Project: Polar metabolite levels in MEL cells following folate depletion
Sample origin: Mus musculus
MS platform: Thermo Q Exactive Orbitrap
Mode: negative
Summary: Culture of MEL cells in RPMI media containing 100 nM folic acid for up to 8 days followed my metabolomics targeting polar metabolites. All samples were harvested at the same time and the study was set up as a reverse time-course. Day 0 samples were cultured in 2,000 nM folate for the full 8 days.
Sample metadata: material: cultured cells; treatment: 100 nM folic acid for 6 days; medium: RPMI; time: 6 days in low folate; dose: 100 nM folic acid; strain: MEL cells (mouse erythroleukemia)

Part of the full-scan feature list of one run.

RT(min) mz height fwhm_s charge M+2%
18.74 190.036 2.4e4 14 - -
18.77 576.805 4.0e4 10 - -
18.77 620.789 2.4e4 7 - -
18.79 128.036 4.7e5 14 - -
18.79 194.953 9.3e4 78 - -
18.79 160.965 8.0e4 16 - -
18.79 894.707 7.2e4 4 - -
18.79 682.774 4.2e4 9 - -
18.79 772.749 2.9e4 6 - -
18.79 852.721 2.9e4 7 - -
18.79 662.774 2.7e4 7 - -
18.82 156.944 3.0e5 19 - -
18.82 105.020 2.0e5 25 - -
18.82 116.036 8.8e4 36 - -
18.82 109.041 8.2e4 40 - -
18.82 178.976 7.1e4 19 - -
18.82 113.036 6.2e4 345 - -
18.82 127.040 3.8e4 10 - -
18.82 735.754 3.7e4 9 - -
18.82 126.056 3.1e4 19 - -
18.82 169.992 3.0e4 12 - -
18.82 768.741 3.0e4 10 - -
18.82 368.873 2.8e4 18 - -
18.84 134.986 2.3e5 22 - -
18.84 121.030 1.9e5 219 - -
18.87 136.041 1.4e5 134 - -
18.87 101.981 1.3e5 22 - -
18.87 328.880 1.3e5 16 - -
18.87 86.025 3.9e4 9 - -
18.89 101.025 3.2e5 57 - -
18.89 222.916 2.0e5 32 - -
18.89 100.041 1.1e5 250 - -
18.89 91.022 8.5e4 7 - -
18.89 434.845 8.3e4 6 - -
18.89 100.953 7.4e4 9 - -
18.89 611.804 6.8e4 7 - -
18.89 292.909 6.5e4 13 - -
18.89 232.925 5.9e4 7 - -
18.89 966.352 5.5e4 9 - -
18.91 110.025 3.0e5 17 - -
18.91 244.906 1.7e5 11 - -
18.91 240.950 1.1e5 9 - -
18.91 122.976 7.5e4 7 - -
18.94 438.867 2.6e5 41 - -
18.94 162.953 1.3e5 9 - -
18.94 123.004 1.3e5 9 - -
18.96 180.927 2.0e5 37 - -
18.96 228.839 8.6e4 10 - -
18.98 384.877 2.5e5 20 - -
18.98 664.784 1.9e5 6 - -
18.98 99.009 1.9e5 91 - -
18.98 122.931 1.2e5 10 - -
18.98 352.863 1.0e5 9 - -
19.01 874.052 2.4e5 30 - -
19.01 311.892 2.0e5 38 - -
19.01 250.940 9.7e4 10 - -
19.03 439.864 2.2e5 31 - -
19.03 189.011 1.7e5 17 - -
19.03 350.871 1.5e5 16 - -
19.05 792.748 4.6e5 21 - -
19.05 134.974 3.5e5 24 - -
19.05 207.954 3.3e5 34 - -
19.05 419.868 3.0e5 34 - -
19.05 306.923 3.0e5 46 - -
19.05 768.088 2.6e5 20 - -
19.05 505.836 2.5e5 31 - -
19.05 383.890 2.2e5 24 - -
19.05 865.733 1.8e5 9 - -
19.05 692.787 1.6e5 18 - -
19.05 271.946 1.6e5 14 - -
19.05 401.137 1.1e5 23 - -
19.08 825.398 4.6e5 17 - -
19.08 122.974 2.6e5 33 - -
19.08 294.919 2.2e5 36 - -
19.08 142.983 2.0e5 31 - -
19.08 303.910 1.9e5 9 - -
19.08 369.387 1.9e5 24 - -
19.08 87.974 1.5e5 17 - -
19.08 188.956 1.5e5 18 - -
19.08 87.973 1.4e5 18 - -
19.08 286.891 1.4e5 24 - -
19.10 732.431 4.6e5 18 - -
19.10 522.865 4.1e5 23 - -
19.10 164.965 4.1e5 24 - -
19.10 895.708 4.0e5 17 - -
19.10 838.733 3.8e5 9 - -
19.10 315.403 3.6e5 26 2 -
19.10 803.075 3.4e5 17 - -
19.10 124.002 3.3e5 13 - -
19.10 454.353 2.9e5 23 2 -
19.10 355.903 2.8e5 20 - -
19.10 707.775 2.8e5 21 - -
19.10 759.768 2.6e5 21 - -
19.10 228.958 2.5e5 17 - -
19.10 896.043 2.2e5 28 - -
19.10 364.875 2.2e5 17 - -
19.10 362.893 2.1e5 24 - -
19.10 244.964 2.0e5 26 - -
19.10 417.859 2.0e5 20 - -
19.10 558.820 2.0e5 14 - -
